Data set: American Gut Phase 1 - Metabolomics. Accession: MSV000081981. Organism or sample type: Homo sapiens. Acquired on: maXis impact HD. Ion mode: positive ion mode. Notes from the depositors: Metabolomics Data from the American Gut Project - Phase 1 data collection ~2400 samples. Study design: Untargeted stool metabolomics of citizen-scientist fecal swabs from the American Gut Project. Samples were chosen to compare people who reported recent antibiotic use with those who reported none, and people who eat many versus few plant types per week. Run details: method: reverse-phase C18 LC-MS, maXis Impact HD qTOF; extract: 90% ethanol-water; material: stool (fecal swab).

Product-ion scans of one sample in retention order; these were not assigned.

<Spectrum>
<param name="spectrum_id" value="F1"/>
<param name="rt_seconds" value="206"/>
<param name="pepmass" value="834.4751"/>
<mz>834.4747 831.5131 830.5258 813.5097 479.2582 133.0859 89.0602</mz>
<height>100.0 2.0 3.3 1.9 1.6 3.0 2.0</height>
</Spectrum>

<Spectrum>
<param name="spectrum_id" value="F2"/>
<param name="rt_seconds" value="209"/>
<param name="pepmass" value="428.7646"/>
<mz>265.1671 243.1513 221.1385 199.1260 177.1131 175.0952 168.1078 155.1000 146.0940 134.0891 133.0867 124.0816 107.0720 102.0685 90.0630 89.0599 87.0451 80.0552</mz>
<height>3.6 5.6 16.2 14.2 51.8 3.0 5.8 34.7 9.6 6.5 100.0 13.6 3.8 13.6 5.2 81.2 6.8 11.6</height>
</Spectrum>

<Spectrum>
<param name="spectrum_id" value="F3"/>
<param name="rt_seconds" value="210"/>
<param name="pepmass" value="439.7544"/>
<mz>439.7606 437.2418 435.2138 428.7602 287.1458 265.1678 261.1337 254.1431 243.1515 232.1329 221.1385 219.1260 217.1050 210.1180 207.1238 199.1231 188.1035 178.1169 177.1128 175.0982 166.0902 155.1003 146.0948 144.0779 134.0912 133.0857 131.0683 102.0668 90.0656 89.0601 80.0578</mz>
<height>5.7 6.1 4.8 7.9 3.3 5.6 3.2 7.9 3.3 6.2 11.4 4.0 4.4 15.5 3.3 6.8 36.4 6.7 25.1 3.8 42.8 4.2 8.1 33.4 4.1 66.6 3.9 6.8 6.8 100.0 3.8</height>
</Spectrum>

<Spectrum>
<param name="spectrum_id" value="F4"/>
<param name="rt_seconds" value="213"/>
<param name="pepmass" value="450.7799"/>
<mz>265.1613 243.1561 221.1396 199.1268 186.1177 178.1144 177.1132 155.0998 146.0945 134.0901 133.0855 131.0686 124.0804 102.0679 89.0600 87.0449 80.0556</mz>
<height>9.3 8.5 21.3 19.3 3.0 4.0 47.9 36.5 6.4 3.3 75.6 4.0 11.7 12.9 100.0 9.8 12.5</height>
</Spectrum>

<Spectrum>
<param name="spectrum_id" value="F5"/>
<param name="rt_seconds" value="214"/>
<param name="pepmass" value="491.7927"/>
<mz>484.2780 483.7837 483.2804 481.3018 480.8026 472.7875 472.2884 469.2493 439.2526 331.1743 298.1710 295.6948 276.1554 265.1653 262.1309 255.1490 254.1420 243.1513 232.1301 221.1395 210.1165 199.1269 188.1034 177.1114 166.0918 144.0782 134.0889 133.0866 117.0893 89.0606</mz>
<height>15.3 61.1 88.9 6.0 17.4 8.1 16.4 8.6 5.9 6.2 9.8 6.2 19.4 8.8 7.4 7.6 16.7 8.1 37.3 16.9 39.1 11.2 49.8 48.8 36.9 36.2 7.2 100.0 6.1 99.2</height>
</Spectrum>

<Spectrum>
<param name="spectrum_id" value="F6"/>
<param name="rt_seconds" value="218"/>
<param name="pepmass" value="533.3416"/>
<mz>533.3345 531.7908 531.2915 530.2535 527.8124 527.3051 525.8332 525.3281 524.8317 517.3339 516.3090 384.2300 298.1722 296.1907 295.6881 283.1811 276.1538 265.1640 254.1420 243.1544 232.1303 222.1417 221.1367 219.1211 210.1147 189.0413 188.1009 178.1169 177.1136 166.0897 155.0980 144.0779 133.0874 102.0696 90.0636 89.0602</mz>
<height>13.2 9.0 26.9 5.7 14.4 50.2 8.4 27.4 38.5 6.7 16.2 6.1 6.2 6.1 8.2 6.8 12.5 8.9 23.7 8.4 29.9 6.1 18.2 5.5 21.1 5.5 16.8 10.7 64.6 11.5 7.0 17.1 82.3 6.1 6.5 100.0</height>
</Spectrum>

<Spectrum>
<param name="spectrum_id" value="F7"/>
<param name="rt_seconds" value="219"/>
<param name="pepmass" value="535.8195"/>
<mz>535.8160 533.8372 533.3469 528.8077 528.3154 527.8137 527.3082 525.3367 524.8282 519.2543 516.8096 516.3164 483.2837 342.1936 309.1892 287.1508 276.1565 265.1685 261.1295 254.1443 252.1646 243.1543 233.1306 232.1270 221.1380 210.1160 193.0496 188.1061 178.1156 177.1132 166.0903 144.0777 133.0867 131.0718 89.0606 87.0471</mz>
<height>51.9 8.9 13.8 8.2 10.5 15.8 66.8 21.2 23.7 6.4 8.4 10.8 8.4 6.6 7.2 10.3 15.2 9.7 7.9 26.8 7.1 12.9 6.3 29.2 8.2 21.8 14.2 34.2 6.3 32.4 15.9 20.3 100.0 8.1 90.9 8.4</height>
</Spectrum>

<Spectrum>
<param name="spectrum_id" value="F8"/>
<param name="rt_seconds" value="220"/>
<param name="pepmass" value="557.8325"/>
<mz>557.8347 555.8608 555.3561 550.3259 549.8290 549.3176 547.8522 547.3430 546.8334 538.3309 527.3132 393.2020 309.1964 298.1689 276.1578 265.1690 254.1449 243.1510 232.1290 222.1405 221.1400 210.1185 199.1258 188.1025 177.1113 166.0892 155.0997 144.0763 133.0862 131.0711 122.0652 117.0920 89.0608</mz>
<height>100.0 15.3 18.0 24.6 38.3 85.5 12.5 42.8 22.4 11.5 6.8 6.3 6.2 19.1 24.8 12.5 13.4 6.6 25.6 8.2 15.3 16.9 6.7 25.9 42.5 17.0 10.4 10.0 71.5 8.5 6.4 7.3 89.8</height>
</Spectrum>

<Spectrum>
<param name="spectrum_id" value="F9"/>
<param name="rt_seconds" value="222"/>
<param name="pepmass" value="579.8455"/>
<mz>579.8468 577.8658 577.3722 572.8444 572.3326 571.8359 571.3302 569.3587 568.8618 567.3107 560.3350 549.3199 298.1642 276.1569 265.1657 254.1419 243.1498 232.1301 221.1398 219.1198 210.1209 193.0494 188.1032 177.1135 166.0891 144.0768 133.0859 117.0957 89.0605 87.0450</mz>
<height>100.0 15.7 16.1 5.7 18.1 33.1 70.6 23.3 21.2 5.3 6.2 6.8 6.3 22.5 8.4 20.1 11.1 26.4 29.6 5.3 13.1 9.0 17.9 39.5 13.4 13.4 91.7 5.4 50.8 7.6</height>
</Spectrum>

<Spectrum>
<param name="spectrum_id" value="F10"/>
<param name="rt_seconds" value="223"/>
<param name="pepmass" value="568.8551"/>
<mz>568.8563 567.2954 560.3497 546.8460 397.2407 309.1862 298.1682 283.1750 276.1631 265.1644 254.1444 243.1572 232.1295 221.1403 210.1171 188.1050 177.1129 166.0904 155.1030 146.0938 144.0786 134.0903 133.0868 131.0697 102.0701 89.0600 87.0453 80.0549</mz>
<height>9.5 35.5 8.4 5.5 9.1 8.9 5.5 5.4 5.4 15.3 11.0 14.8 23.7 41.6 10.1 27.3 54.0 15.6 5.2 7.4 9.5 5.2 100.0 9.3 14.1 78.4 19.4 8.1</height>
</Spectrum>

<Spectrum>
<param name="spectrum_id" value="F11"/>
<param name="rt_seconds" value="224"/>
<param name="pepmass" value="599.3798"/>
<mz>599.3813 597.8246 597.3225 594.8571 594.3503 593.8532 593.3470 592.3765 591.3658 590.8649 320.1826 298.1757 296.1965 276.1530 265.1727 254.1435 232.1328 221.1380 188.0999 177.1115 155.1015 144.0782 133.0865 124.0808 122.0646 89.0610</mz>
<height>46.0 10.2 11.8 8.7 26.2 28.8 92.4 7.5 44.6 40.6 12.1 9.3 8.0 19.6 10.6 21.3 8.3 13.8 7.5 50.3 9.3 15.4 100.0 13.5 13.3 68.3</height>
</Spectrum>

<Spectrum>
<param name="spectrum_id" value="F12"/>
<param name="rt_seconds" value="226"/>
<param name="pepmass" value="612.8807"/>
<mz>612.8771 611.3415 610.3412 604.3658 594.3414 593.3362 487.2655 470.2616 469.2544 468.2509 466.2417 353.2131 345.1766 344.1736 343.1645 342.2000 331.1652 301.1531 295.6946 285.1613 276.1629 265.1630 254.1454 232.1310 221.1413 211.1218 210.1165 199.1248 188.1041 177.1128 166.0877 155.0966 152.0749 133.0869 124.0800 89.0604</mz>
<height>13.9 100.0 7.0 7.3 14.3 46.4 6.7 6.2 26.2 66.3 6.1 9.9 12.5 37.7 11.4 6.1 6.3 7.4 6.6 9.7 11.9 6.5 13.8 13.5 13.8 6.1 11.1 16.2 13.4 31.6 6.3 13.9 7.4 53.2 9.2 56.5</height>
</Spectrum>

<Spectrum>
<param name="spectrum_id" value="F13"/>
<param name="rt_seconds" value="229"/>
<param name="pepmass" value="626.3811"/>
<mz>624.3790 624.0332 623.8652 623.0311 622.0285 559.0113 541.0078 476.9924 289.9403 287.9478 265.1670 247.9345 246.9215 245.9409 243.1525 221.1410 212.9205 199.1256 177.1128 133.0857 89.0605</mz>
<height>3.2 28.0 3.2 100.0 7.6 3.3 5.9 3.5 3.7 4.1 3.4 3.4 4.2 4.2 4.8 5.1 3.4 5.7 8.4 15.8 7.6</height>
</Spectrum>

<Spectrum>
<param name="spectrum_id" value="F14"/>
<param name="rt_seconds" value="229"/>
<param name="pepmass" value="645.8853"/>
<mz>645.8813 644.0107 643.9134 643.4019 638.3685 637.8769 637.3683 635.8810 635.3918 634.9034 626.3853 483.2787 331.6973 283.1752 265.1628 254.1409 243.1544 232.1311 222.1424 221.1397 210.1166 201.1125 199.1266 177.1128 155.1007 144.0751 134.0866 133.0852 124.0800 117.0889 103.0400 102.0688 90.0659 89.0602 87.0452</mz>
<height>82.1 30.6 13.8 20.6 19.3 27.0 29.4 9.4 12.7 23.6 5.0 6.2 5.6 9.1 13.4 11.2 25.7 6.6 5.6 29.0 6.6 5.6 25.2 38.4 15.2 11.1 7.7 100.0 25.7 9.0 6.2 11.7 9.2 75.7 9.6</height>
</Spectrum>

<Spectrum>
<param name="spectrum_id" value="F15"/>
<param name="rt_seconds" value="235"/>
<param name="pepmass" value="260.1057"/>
<mz>260.1050 258.1028 256.0856 254.0733 251.1046 248.1064 247.0687 246.1051 242.0806 240.0871 239.1010 238.7983 238.0783 237.0941 234.9954 230.0946 225.1721 225.1524 221.1324 208.0964 208.0390 207.0919 207.0302 201.1546 193.0804 192.0813 188.0522 187.0418 166.0736 166.0206 165.0681 157.0862 156.0087 140.9621 140.0385 127.0853</mz>
<height>83.4 6.0 6.9 6.3 9.4 21.1 7.7 26.0 14.6 7.1 30.3 10.6 7.7 9.1 6.9 9.7 6.3 7.1 7.7 8.9 9.1 18.3 9.4 8.3 7.1 100.0 10.6 10.6 15.7 7.1 11.1 7.4 8.3 9.7 6.6 9.4</height>
</Spectrum>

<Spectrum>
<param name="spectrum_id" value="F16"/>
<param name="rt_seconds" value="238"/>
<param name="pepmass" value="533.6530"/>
<mz>519.3216 485.2608 472.7403 463.2094 385.4758 363.1569 353.2314 276.1564 266.1731 265.1631 263.1299 254.1404 250.1574 243.1530 243.1095 239.1108 232.1295 221.1374 218.1036 214.1214 213.7907 210.1161 199.1295 192.1021 177.1133 166.0892 155.1028 146.0942 144.0774 140.9239 134.0891 133.0858 124.0801 102.0682 91.0739 89.0596</mz>
<height>8.1 8.1 8.5 7.7 15.2 11.1 9.7 27.1 7.7 10.5 11.1 7.7 8.3 25.9 9.1 8.5 20.0 20.0 8.7 9.1 12.3 12.8 19.0 7.5 87.5 41.3 26.7 23.5 13.2 8.9 10.7 100.0 22.5 17.6 10.7 86.2</height>
</Spectrum>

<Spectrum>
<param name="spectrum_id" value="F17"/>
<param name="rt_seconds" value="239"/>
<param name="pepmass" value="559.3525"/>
<mz>559.3502 557.6415 557.3108 542.3174 541.3267 524.3146 523.3120 435.2584 347.2047 304.1834 303.1812 259.1562 216.1341 215.1283 197.1164 133.0853 89.0611</mz>
<height>16.7 9.2 12.4 4.0 20.9 6.8 19.5 4.1 5.5 3.3 11.5 10.1 14.1 100.0 6.2 8.3 7.7</height>
</Spectrum>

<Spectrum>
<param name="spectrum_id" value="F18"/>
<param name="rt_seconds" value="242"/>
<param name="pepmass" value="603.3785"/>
<mz>603.3734 586.3555 585.3535 568.3431 567.3326 347.2056 315.1346 303.1797 259.1555 216.1331 215.1283 197.1149 133.0863 89.0607</mz>
<height>19.1 4.4 15.6 6.9 14.9 6.1 3.1 11.7 19.5 15.6 100.0 5.1 13.2 9.3</height>
</Spectrum>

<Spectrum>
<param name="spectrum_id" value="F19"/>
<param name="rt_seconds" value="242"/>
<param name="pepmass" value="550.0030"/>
<mz>547.6214 547.2420 532.3032 524.0410 435.0201 381.1898 265.1708 243.1540 235.2041 235.1403 229.7905 221.1392 219.1166 214.1404 211.1481 199.1203 191.1078 190.1249 183.9760 177.1115 168.1083 164.1065 156.1029 155.0985 146.0942 134.0896 133.0873 124.0785 104.0406 89.0590 80.0561</mz>
<height>17.2 10.7 7.3 12.2 7.9 7.5 8.8 12.7 7.3 7.7 7.3 48.8 10.0 10.9 7.5 7.5 9.3 12.5 7.9 61.2 11.1 12.0 8.4 37.0 50.1 9.3 100.0 16.8 7.7 76.4 33.3</height>
</Spectrum>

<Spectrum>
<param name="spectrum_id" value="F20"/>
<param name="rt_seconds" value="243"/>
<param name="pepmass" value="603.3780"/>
<mz>603.3802 601.6705 601.4556 601.3456 600.3303 600.0228 594.3464 586.3456 585.3471 567.3373 435.2631 419.2268 391.2301 347.2004 339.1889 339.1613 331.2299 303.1844 301.1524 259.1542 241.1409 216.1316 215.1281 197.1158 177.1128 133.0868 131.0682 89.0595 87.0437</mz>
<height>29.8 13.9 3.1 17.4 6.8 5.2 5.2 6.4 25.8 16.7 4.7 4.8 5.7 3.1 3.1 3.6 3.0 14.3 6.2 20.2 4.6 20.7 100.0 6.3 4.9 24.5 3.7 14.0 3.2</height>
</Spectrum>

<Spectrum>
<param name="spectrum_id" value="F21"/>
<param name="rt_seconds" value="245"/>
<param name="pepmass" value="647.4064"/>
<mz>647.4031 645.3603 630.3830 629.3721 611.3589 393.2519 347.1998 303.1794 260.1551 259.1573 241.1442 216.1335 215.1279 197.1174 177.1152 133.0867 89.0606</mz>
<height>27.4 3.2 4.7 15.8 9.1 3.1 4.1 18.3 3.9 16.1 7.4 10.9 100.0 8.1 4.1 11.3 13.8</height>
</Spectrum>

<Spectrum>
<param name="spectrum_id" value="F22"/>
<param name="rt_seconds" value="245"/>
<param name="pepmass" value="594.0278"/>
<mz>592.3214 591.9993 591.3362 590.6994 552.3298 529.3337 470.2593 466.2481 407.1878 397.2394 345.1750 315.2107 291.1391 269.1784 268.1902 265.1641 243.1527 235.8098 221.1363 210.1206 199.1256 190.1196 179.1220 177.1120 175.0967 163.0302 146.0950 133.0858 133.0500 124.0796 103.0714 102.0661 89.9592 89.0603 87.0453 80.0546</mz>
<height>11.5 12.3 10.2 13.9 9.9 9.6 14.7 10.4 16.6 15.2 10.7 15.2 14.7 11.5 9.4 20.8 11.2 9.6 14.2 20.1 32.6 13.6 23.0 98.4 9.9 9.6 18.2 83.9 9.6 21.4 9.1 22.5 9.1 100.0 16.3 18.2</height>
</Spectrum>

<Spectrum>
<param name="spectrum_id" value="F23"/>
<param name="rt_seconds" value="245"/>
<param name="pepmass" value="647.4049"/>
<mz>647.4039 645.6901 644.3978 644.0144 638.3306 629.3735 613.3539 612.3626 611.3699 516.7018 479.2859 467.2408 463.2441 435.2450 347.2045 303.1797 271.0559 265.1647 259.1555 243.1596 241.1441 233.0614 217.1322 216.1322 215.1269 197.1289 194.1028 177.1128 171.1048 153.0926 133.0879 125.0973 89.0616 87.0416</mz>
<height>30.8 10.8 5.8 8.1 3.0 21.5 3.6 5.2 12.0 4.4 3.6 3.1 5.8 3.5 7.7 7.9 3.6 3.4 32.1 3.3 7.0 5.6 5.5 10.4 100.0 3.0 5.7 7.7 3.7 3.9 16.7 3.4 12.4 3.2</height>
</Spectrum>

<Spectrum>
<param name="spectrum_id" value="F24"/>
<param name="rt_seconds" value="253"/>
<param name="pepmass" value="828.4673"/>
<mz>828.4644 826.8925 801.8717 797.0917 782.1000 772.9397 747.0021 745.0997 703.3184 661.4507 639.3503 622.6539 599.6057 587.1741 585.7584 570.9210 562.5564 552.9772 540.2701 529.3282 497.2894 489.1529 487.1055 430.2243 400.8982 382.1328 379.0501 330.0506 287.1487 258.1384 213.0391 197.1219 177.0923 173.1231 171.0772 95.0859</mz>
<height>100.0 4.9 4.7 4.4 5.5 4.1 4.1 4.1 5.2 4.9 4.9 5.8 4.3 4.1 4.9 4.6 5.0 4.4 3.9 5.4 4.1 4.7 4.4 6.6 4.4 4.6 5.5 4.9 5.0 4.4 4.3 4.1 4.9 6.3 5.0 4.9</height>
</Spectrum>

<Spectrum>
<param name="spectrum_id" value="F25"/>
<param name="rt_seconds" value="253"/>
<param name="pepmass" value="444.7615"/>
<mz>429.1202 428.3230 427.7490 427.2430 425.3116 403.1159 403.0276 380.0684 374.2001 373.2633 372.2281 351.2032 340.2227 337.1691 335.2681 325.6619 308.2243 260.1539 259.1599 226.1415 216.1291 215.1339 211.1411 208.0959 207.0890 206.0758 204.0641 193.0633 187.9149 187.0994 184.0309 177.1123 150.0452 149.0218 145.0232 117.0931</mz>
<height>23.6 29.9 55.9 66.9 100.0 26.8 26.8 28.3 37.0 26.0 26.0 44.9 24.4 24.4 26.0 25.2 26.8 33.1 38.6 40.2 35.4 80.3 26.8 43.3 94.5 23.6 25.2 33.1 27.6 27.6 26.0 38.6 23.6 29.9 25.2 45.7</height>
</Spectrum>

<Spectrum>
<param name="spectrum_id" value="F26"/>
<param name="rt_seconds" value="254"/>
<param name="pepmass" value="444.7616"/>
<mz>442.2553 428.3046 425.1939 398.0431 385.2103 378.9651 353.7634 340.9734 340.2093 328.2077 295.2119 295.1709 287.1744 268.1006 249.1917 246.2017 236.1250 233.1822 226.0818 215.1223 211.1395 207.0940 205.0813 199.1336 190.1178 187.1106 178.1574 175.1304 153.0612 146.0696 135.0768 133.0992 131.0805 85.0623 84.9617 79.0572</mz>
<height>19.4 23.8 18.8 20.0 18.1 18.8 24.4 21.9 18.8 34.4 25.0 20.6 21.3 17.5 18.8 28.1 19.4 22.5 18.1 38.1 35.6 100.0 18.8 25.6 17.5 19.4 17.5 29.4 22.5 21.3 23.1 18.1 20.0 22.5 23.1 22.5</height>
</Spectrum>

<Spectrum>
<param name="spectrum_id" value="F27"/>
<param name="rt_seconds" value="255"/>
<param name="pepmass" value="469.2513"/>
<mz>469.2559 467.7271 466.2454 456.7248 449.7543 449.2624 434.9730 433.8946 431.2609 383.7112 371.1293 361.1811 360.1938 330.9599 305.1272 285.0959 263.1844 259.1401 254.1430 253.1903 232.1318 229.1237 227.1049 223.1388 217.0910 215.1285 214.1469 211.1394 193.0957 188.0812 177.1106 145.0702 133.0856 121.0757 120.0817 95.0869</mz>
<height>100.0 4.9 15.1 4.9 8.3 23.8 5.2 8.2 4.9 5.2 6.4 8.0 4.9 4.9 4.7 4.9 5.2 5.7 5.7 6.8 5.4 6.6 5.4 5.6 4.7 28.6 5.0 5.2 5.9 5.6 7.5 6.1 8.5 6.1 5.0 5.2</height>
</Spectrum>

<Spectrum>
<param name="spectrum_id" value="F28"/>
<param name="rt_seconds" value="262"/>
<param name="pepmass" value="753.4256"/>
<mz>753.4286 751.9247 751.5316 750.5944 750.3571 749.4926 743.8428 735.1620 728.6902 714.8090 701.0430 668.6691 580.4863 541.2532 536.4352 477.2905 464.2144 452.0823 435.2700 433.1566 429.2319 424.2028 420.1244 399.1379 332.9241 330.1266 283.1380 256.0900 254.8578 220.0248 219.9810 199.1520 188.0742 166.0862 133.0856 122.0988</mz>
<height>100.0 14.4 10.9 9.0 7.7 12.8 9.0 8.3 9.6 8.3 9.6 9.0 9.3 7.7 9.3 7.7 7.7 10.6 9.0 8.3 13.8 8.3 9.0 7.7 9.3 8.7 7.7 7.4 14.7 9.6 8.0 8.0 9.3 9.9 9.3 9.3</height>
</Spectrum>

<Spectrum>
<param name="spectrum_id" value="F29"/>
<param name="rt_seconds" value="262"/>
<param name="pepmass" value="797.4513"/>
<mz>797.4510 794.2420 761.4034 758.3149 739.3007 700.9148 635.2061 633.3004 615.1566 575.9683 570.3436 558.9644 521.0011 514.1819 503.2573 458.1402 429.2396 427.1877 419.1305 379.1605 371.0989 356.9525 355.1541 345.1842 318.2136 315.1257 271.1384 262.0357 239.1316 216.9389 211.1275 177.1121 167.0727 166.0893 144.0460 119.0852</mz>
<height>100.0 6.4 4.6 4.4 8.8 5.7 6.8 8.8 4.9 4.4 6.2 4.4 4.4 4.6 4.9 4.6 4.9 7.5 7.8 4.4 4.6 4.4 4.9 5.1 5.3 5.5 4.7 4.9 4.7 5.3 5.1 4.9 8.2 5.8 4.4 5.8</height>
</Spectrum>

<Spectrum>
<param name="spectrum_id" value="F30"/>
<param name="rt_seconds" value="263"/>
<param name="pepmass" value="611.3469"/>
<mz>611.3403 603.3467 570.3127 568.2859 520.3021 509.6833 495.5738 470.2248 459.6640 441.2653 407.2185 393.2044 391.2649 360.2054 357.0512 353.0998 342.3705 339.1572 302.1573 295.1995 294.1892 293.1850 291.1747 275.1787 234.1701 213.0825 211.0906 169.1059 168.1028 167.0939 150.0921 149.0753 148.0732 144.0786 126.0937 103.0485</mz>
<height>72.9 11.0 6.7 7.6 11.5 6.7 6.9 8.0 7.8 7.4 9.2 7.8 7.1 9.7 6.7 7.1 7.4 6.9 11.5 7.1 49.4 100.0 7.4 16.1 8.3 7.6 7.8 14.5 71.2 10.3 16.8 7.4 9.9 6.7 8.0 6.9</height>
</Spectrum>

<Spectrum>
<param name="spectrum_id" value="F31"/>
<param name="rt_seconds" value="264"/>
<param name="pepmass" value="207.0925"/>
<mz>207.0935 205.0760 195.0869 190.0671 180.0816 179.0742 172.0933 166.0912 165.1402 165.1091 162.0076 152.0482 148.9777 125.9910</mz>
<height>100.0 9.7 7.1 5.6 11.7 6.9 9.2 5.9 5.6 8.7 8.4 6.1 8.7 4.1</height>
</Spectrum>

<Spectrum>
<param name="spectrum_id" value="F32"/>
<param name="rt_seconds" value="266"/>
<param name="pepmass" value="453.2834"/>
<mz>453.2822 451.7303 451.2232 451.1540 450.3273 434.7494 431.2201 425.2089 424.2184 423.2187 408.2016 404.0191 351.1887 327.1155 325.9085 325.1477 315.0063 282.1262 279.1817 275.1260 249.1042 248.1659 246.1650 233.0801 229.1380 221.1347 215.1090 191.0294 179.1059 173.1348 171.1151 166.0823 160.0686 155.1022 132.0963 120.0819</mz>
<height>100.0 6.5 56.9 11.0 5.7 6.7 10.5 6.0 10.8 31.6 6.0 6.2 8.1 6.2 8.4 7.4 6.9 5.5 5.7 10.5 6.5 7.7 5.7 7.2 6.9 11.5 8.4 6.5 6.2 5.5 6.5 6.0 6.0 9.8 9.8 6.7</height>
</Spectrum>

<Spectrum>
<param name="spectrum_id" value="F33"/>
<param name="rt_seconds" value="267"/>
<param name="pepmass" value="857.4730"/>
<mz>855.5139 855.4333 855.2892 825.3599 809.8352 723.4338 690.2151 669.2084 665.6180 624.4373 550.6238 544.2467 525.2475 485.2786 451.2350 443.2177 431.2479 430.2431 429.3262 429.2401 429.1898 428.7258 410.1115 388.2405 295.9206 235.0995 208.0948 207.0919 206.0832 205.0822 199.1344 196.1541 195.1558 190.0682 180.0797 168.1588</mz>
<height>7.5 4.1 4.7 4.5 4.4 6.3 4.5 4.1 3.9 4.3 4.4 4.1 3.9 5.3 3.9 4.3 7.7 12.5 5.6 100.0 4.1 5.5 3.6 4.4 3.7 4.8 13.2 71.4 11.5 8.9 4.3 5.2 6.1 7.6 4.0 3.7</height>
</Spectrum>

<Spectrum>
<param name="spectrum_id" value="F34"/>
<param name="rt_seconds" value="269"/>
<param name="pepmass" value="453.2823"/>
<mz>453.2863 451.2249 442.1883 431.0894 425.2447 412.6805 398.1670 395.2219 386.1253 378.9909 378.1361 371.1782 363.1150 350.1381 341.2457 317.9927 303.0740 283.1634 279.9967 271.1234 267.1096 265.1529 248.0489 232.0309 207.1020 203.1407 190.9479 189.0676 172.1275 140.9969 138.0170 134.0439 133.9716 128.0839 81.0726 77.0411</mz>
<height>100.0 16.5 8.8 10.4 9.1 7.1 7.7 18.9 7.1 8.1 9.4 7.7 9.8 8.8 6.7 12.5 7.7 9.4 8.8 9.8 7.4 10.4 6.7 11.5 11.1 9.4 12.5 11.5 9.1 15.1 13.8 7.7 11.5 13.5 14.5 12.5</height>
</Spectrum>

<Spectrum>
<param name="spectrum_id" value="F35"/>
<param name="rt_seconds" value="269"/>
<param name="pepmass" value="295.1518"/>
<mz>295.1544 292.6788 289.1547 277.1375 276.0478 273.0678 250.9415 237.1109 235.1316 205.1036 186.1370 179.0151 176.1043 153.1298 142.9925 137.0949 97.0630 95.0895 95.0484</mz>
<height>100.0 6.5 12.1 5.2 8.5 5.9 6.5 6.5 16.3 7.2 8.8 4.7 6.2 13.2 4.4 8.8 6.2 10.6 5.2</height>
</Spectrum>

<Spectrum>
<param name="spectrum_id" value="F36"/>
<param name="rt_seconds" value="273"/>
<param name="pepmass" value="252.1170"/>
<mz>247.1158 243.0487 242.1059 240.1142 239.1025 238.1031 237.0798 235.0937 233.0938 231.1027 229.0355 215.0755 208.0140 207.0914 205.0554 203.9835 196.0520 193.0827 192.0805 189.0593 184.1560 180.0860 179.1060 177.1089 176.0570 173.0618 172.0562 170.0473 168.1309 167.0694 165.0704 153.0237 125.1060 115.0835 101.0956 98.1007</mz>
<height>15.1 13.2 12.8 19.8 19.8 41.5 15.5 27.1 14.3 24.4 19.0 11.6 16.7 54.2 11.6 11.2 12.8 39.2 100.0 13.6 18.6 12.4 14.0 11.2 13.6 14.0 12.0 59.3 16.3 11.6 25.2 25.6 28.7 17.8 26.7 14.7</height>
</Spectrum>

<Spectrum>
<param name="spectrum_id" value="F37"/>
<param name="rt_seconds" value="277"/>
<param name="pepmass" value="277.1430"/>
<mz>277.1404 269.0435 254.9567 253.9906 251.0838 237.0571 233.0744 229.1536 219.1359 218.1088 202.8731 201.0475 192.0920 191.0903 179.0876 177.0099 149.0986 141.1237 135.0464 109.0670 95.0855 94.9682 89.8882 85.0889 84.0785</mz>
<height>100.0 5.0 8.3 5.6 7.1 8.0 6.5 7.4 7.7 6.5 8.6 9.2 5.9 8.0 7.4 10.7 9.8 5.6 8.9 5.3 9.8 7.1 9.8 6.2 6.2</height>
</Spectrum>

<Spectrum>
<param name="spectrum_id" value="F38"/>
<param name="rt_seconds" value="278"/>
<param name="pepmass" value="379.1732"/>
<mz>379.1689 369.0165 364.8642 362.2867 360.2395 352.1532 339.3606 339.1021 317.2073 301.8477 298.1837 297.1696 268.8562 263.1819 261.2306 261.2045 241.0647 227.1156 224.1021 222.9000 219.1155 197.1313 197.0627 177.1269 177.0833 162.1370 160.0117 149.0026 135.1156 135.0785 133.9721 133.0876 121.0816 99.9913 93.0763 89.0581</mz>
<height>100.0 16.3 8.2 10.5 8.5 8.2 12.2 11.2 10.5 8.8 9.5 11.6 10.5 7.5 8.2 9.2 7.5 6.8 10.2 6.8 7.1 9.5 7.8 15.0 6.8 8.8 10.5 8.5 17.7 8.2 11.6 6.8 8.8 9.2 11.6 8.8</height>
</Spectrum>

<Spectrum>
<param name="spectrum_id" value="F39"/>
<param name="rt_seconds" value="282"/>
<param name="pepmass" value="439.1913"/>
<mz>439.1953 437.2390 437.1792 430.7234 421.3314 417.8190 414.1795 354.1514 342.8895 342.2288 333.8751 331.0139 330.8260 299.1893 294.1904 294.0753 255.1443 247.9359 246.8632 239.1611 239.0639 235.1739 235.1371 220.1786 215.1685 205.0436 193.0973 189.0420 177.0949 168.9855 157.0264 149.0146 135.1187 121.1018 117.0936 84.0802</mz>
<height>100.0 22.8 12.5 8.4 11.9 7.5 7.5 8.4 8.4 8.8 7.2 10.6 7.5 9.7 9.4 8.8 8.4 8.8 10.6 9.4 9.1 8.8 12.5 8.8 8.8 8.4 7.8 7.5 10.6 7.2 7.5 11.6 8.8 7.5 7.2 9.7</height>
</Spectrum>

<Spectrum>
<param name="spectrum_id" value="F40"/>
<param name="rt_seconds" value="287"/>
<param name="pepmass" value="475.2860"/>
<mz>475.2888 473.2575 472.3867 472.3573 472.2280 471.8419 455.1620 452.9884 434.5225 409.1887 399.2119 365.9543 350.0710 349.9684 339.6543 330.9122 308.0591 302.1435 297.7961 292.9019 287.1654 285.8760 283.0904 276.9384 265.1829 261.1549 259.1976 243.1772 220.9580 217.0801 207.0629 163.0727 157.1033 157.0787 135.1204 81.0730</mz>
<height>100.0 7.3 9.4 7.6 7.9 6.5 7.3 8.5 7.0 7.6 7.6 6.7 11.7 9.4 15.0 7.3 8.5 9.1 9.1 7.0 7.9 15.8 8.8 8.5 7.3 7.6 6.5 7.9 7.3 6.5 6.7 8.5 8.5 7.0 7.9 11.1</height>
</Spectrum>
